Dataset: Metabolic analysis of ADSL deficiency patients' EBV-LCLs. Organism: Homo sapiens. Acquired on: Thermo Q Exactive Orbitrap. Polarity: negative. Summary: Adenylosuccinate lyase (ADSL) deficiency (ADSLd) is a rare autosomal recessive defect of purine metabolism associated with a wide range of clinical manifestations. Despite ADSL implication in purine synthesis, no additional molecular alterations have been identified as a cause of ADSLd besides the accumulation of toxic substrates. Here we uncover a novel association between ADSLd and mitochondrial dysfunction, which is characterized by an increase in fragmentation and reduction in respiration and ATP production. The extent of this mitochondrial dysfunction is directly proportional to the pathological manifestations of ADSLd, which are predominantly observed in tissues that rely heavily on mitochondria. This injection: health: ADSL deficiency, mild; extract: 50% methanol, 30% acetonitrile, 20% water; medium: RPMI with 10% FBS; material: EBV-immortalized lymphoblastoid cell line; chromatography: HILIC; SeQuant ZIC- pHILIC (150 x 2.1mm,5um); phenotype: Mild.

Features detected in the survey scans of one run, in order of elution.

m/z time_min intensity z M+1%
217.108 2.59 1.4e5 - -
169.051 2.59 1.4e5 - -
189.077 2.59 1.4e5 - -
187.098 2.59 1.3e5 - -
203.093 2.59 1.3e5 - -
316.140 2.59 1.2e5 - -
215.056 2.59 1.2e5 - -
145.087 2.59 1.2e5 - -
247.083 2.59 1.2e5 - -
165.078 2.59 1.1e5 - -
181.062 2.59 1.1e5 - -
125.024 2.59 1.1e5 - -
188.035 2.59 1.1e5 - -
315.145 2.59 1.0e5 - -
261.134 2.59 1.0e5 - -
285.098 2.59 1.0e5 - -
153.056 2.59 1.0e5 - -
139.077 2.59 9.6e4 - -
245.067 2.59 9.5e4 - -
126.056 2.59 9.5e4 - -
259.082 2.59 8.9e4 - -
273.135 2.59 8.9e4 - -
138.056 2.59 8.7e4 - -
227.129 2.59 7.8e4 - -
225.113 2.59 7.3e4 - -
128.072 2.59 7.1e4 - -
127.051 2.59 6.9e4 - -
329.125 2.59 6.4e4 - -
177.077 2.59 6.4e4 - -
347.150 2.59 6.1e4 - -
148.040 2.59 5.6e4 - -
482.255 2.61 7.1e5 2 46
454.112 2.61 6.5e5 - -
483.263 2.61 5.6e5 2 53
103.040 2.61 4.6e5 - -
470.255 2.61 3.7e5 2 42
162.023 2.61 3.5e5 - -
166.051 2.61 2.6e5 - -
136.991 2.61 2.3e5 - -
201.088 2.61 1.8e5 - -
114.056 2.61 1.8e5 - -
175.061 2.61 1.4e5 - -
469.248 2.61 1.1e5 - -
495.263 2.61 1.1e5 - -
125.036 2.61 9.8e4 - -
132.868 2.63 3.1e5 - -
172.098 2.63 2.7e5 - -
134.865 2.63 1.6e5 - -
496.270 2.63 1.0e5 - -
154.015 2.63 9.4e4 - -
178.815 2.66 4.9e5 - -
213.053 2.66 8.7e4 - -
204.067 2.66 5.2e4 - -
254.221 2.66 5.1e4 - -
176.817 2.68 2.8e5 - -
180.813 2.68 2.1e5 - -
186.041 2.68 9.4e4 - -
119.071 2.68 4.9e4 - -
95.986 2.70 5.4e4 - -
198.865 2.70 4.9e4 - -
150.056 2.72 1.1e5 - -
94.993 2.72 6.4e4 - -
252.088 2.74 1.2e5 - -
76.970 2.76 2.4e5 - -
100.004 2.76 7.5e4 - -
168.999 2.76 5.9e4 - -
134.054 2.78 6.6e4 - -
437.215 2.78 5.7e4 - -
262.067 2.78 4.8e4 - -
179.035 2.80 3.0e5 - -
80.917 2.80 2.5e5 - -
171.031 2.80 6.8e4 - -
132.013 2.80 6.8e4 - -
298.030 2.80 6.5e4 - -
269.249 2.80 6.0e4 - -
222.915 2.80 5.6e4 - -
281.099 2.82 2.1e5 - -
310.878 2.82 5.7e4 - -
300.028 2.82 5.5e4 - -
129.092 2.84 6.9e5 - -
240.085 2.84 1.3e5 - -
258.782 2.84 5.0e4 - -
73.030 2.87 5.3e5 - -
162.077 2.87 2.8e5 - -
78.919 2.87 2.7e5 - -
125.900 2.89 2.2e5 - -
116.960 2.89 6.7e4 - -
118.051 2.91 5.8e4 - -
85.030 2.93 4.3e5 - -
88.041 2.93 2.3e5 - -
114.936 2.93 1.5e5 - -
170.102 2.93 7.7e4 - -
140.035 2.93 6.9e4 - -
219.209 2.93 6.1e4 - -
144.030 2.95 6.3e4 - -
202.072 2.95 5.8e4 - -
170.090 2.95 5.3e4 - -
94.978 2.95 4.9e4 - -
76.970 2.97 2.3e5 - -
125.900 2.97 2.1e5 - -
272.922 2.97 6.9e4 - -
114.902 2.97 6.5e4 - -
392.069 2.99 5.8e4 - -
166.040 2.99 4.8e4 - -
440.861 2.99 4.8e4 - -
110.976 3.01 1.5e5 - -
148.007 3.03 1.1e5 - -
223.798 3.03 6.9e4 - -
190.072 3.06 3.6e5 - -
154.037 3.06 6.0e4 - -
196.073 3.06 4.8e4 - -
131.054 3.08 9.9e4 - -
92.996 3.08 6.3e4 - -
84.951 3.08 5.1e4 - -
134.047 3.10 6.6e5 - -
172.062 3.12 9.0e4 - -
134.973 3.12 6.2e4 - -
160.849 3.12 5.6e4 - -
233.924 3.12 5.6e4 - -
290.988 3.12 5.0e4 - -
125.900 3.14 2.3e5 - -
329.086 3.14 1.4e5 - -
348.014 3.14 7.0e4 - -
194.906 3.16 5.7e5 - -
80.917 3.16 2.8e5 - -
266.090 3.16 1.2e5 - -
249.063 3.16 6.1e4 - -
196.029 3.18 3.2e5 - -
346.016 3.18 7.3e4 - -
83.036 3.18 6.8e4 - -
315.058 3.18 6.6e4 - -
219.142 3.18 5.6e4 - -
85.030 3.20 4.4e5 - -
144.067 3.20 1.6e5 - -
124.040 3.20 1.1e5 - -
168.014 3.20 6.8e4 - -
89.047 3.20 6.0e4 - -
198.023 3.20 5.5e4 - -
182.054 3.22 1.6e5 - -
89.033 3.22 1.6e5 - -
174.955 3.22 1.5e5 - -
243.081 3.22 9.3e4 - -
215.129 3.22 8.3e4 - -
204.913 3.22 7.0e4 - -
82.954 3.24 1.6e5 - -
219.187 3.24 1.1e5 - -
225.088 3.24 7.3e4 - -
310.878 3.24 6.4e4 - -
88.004 3.24 6.3e4 - -
163.040 3.24 6.2e4 - -
87.020 3.24 4.7e4 - -
232.925 3.26 2.7e5 - -
76.970 3.26 2.6e5 - -
307.112 3.26 2.3e5 - -
89.047 3.26 1.8e5 - -
252.884 3.26 1.1e5 - -
167.054 3.26 5.5e4 - -
193.051 3.26 5.0e4 - -
75.009 3.29 4.6e5 - -
294.904 3.29 2.3e5 - -
195.906 3.29 1.1e5 - -
72.993 3.29 6.5e4 - -
123.009 3.29 6.4e4 - -
194.940 3.29 6.4e4 - -
228.127 3.29 4.8e4 - -
173.045 3.31 5.8e5 1 12
298.990 3.31 2.1e5 - -
254.882 3.31 1.2e5 - -
115.021 3.31 7.3e4 - -
377.983 3.33 9.7e4 - -
272.883 3.33 8.5e4 - -
125.900 3.35 2.0e5 - -
120.046 3.35 8.1e4 - -
288.986 3.35 7.4e4 - -
131.013 3.35 6.6e4 - -
178.072 3.35 6.3e4 - -
154.947 3.37 3.3e5 - -
334.897 3.37 2.4e5 - -
74.025 3.37 1.1e5 - -
96.985 3.37 8.8e4 - -
192.998 3.37 6.9e4 - -
170.997 3.39 6.9e5 - -
228.932 3.39 5.5e5 - -
87.009 3.39 5.3e5 - -
89.019 3.39 3.9e5 - -
80.917 3.39 2.6e5 - -
173.957 3.39 2.4e5 - -
116.035 3.39 2.3e5 - -
400.868 3.39 1.5e5 - -
268.925 3.39 1.1e5 - -
312.012 3.39 1.1e5 - -
156.943 3.39 8.1e4 - -
163.077 3.39 6.2e4 - -
94.993 3.39 6.0e4 - -
89.029 3.41 3.7e5 - -
76.970 3.41 2.7e5 - -
78.919 3.41 2.5e5 - -
312.915 3.41 1.0e5 - -
156.963 3.41 7.8e4 - -
89.013 3.43 1.2e5 - -
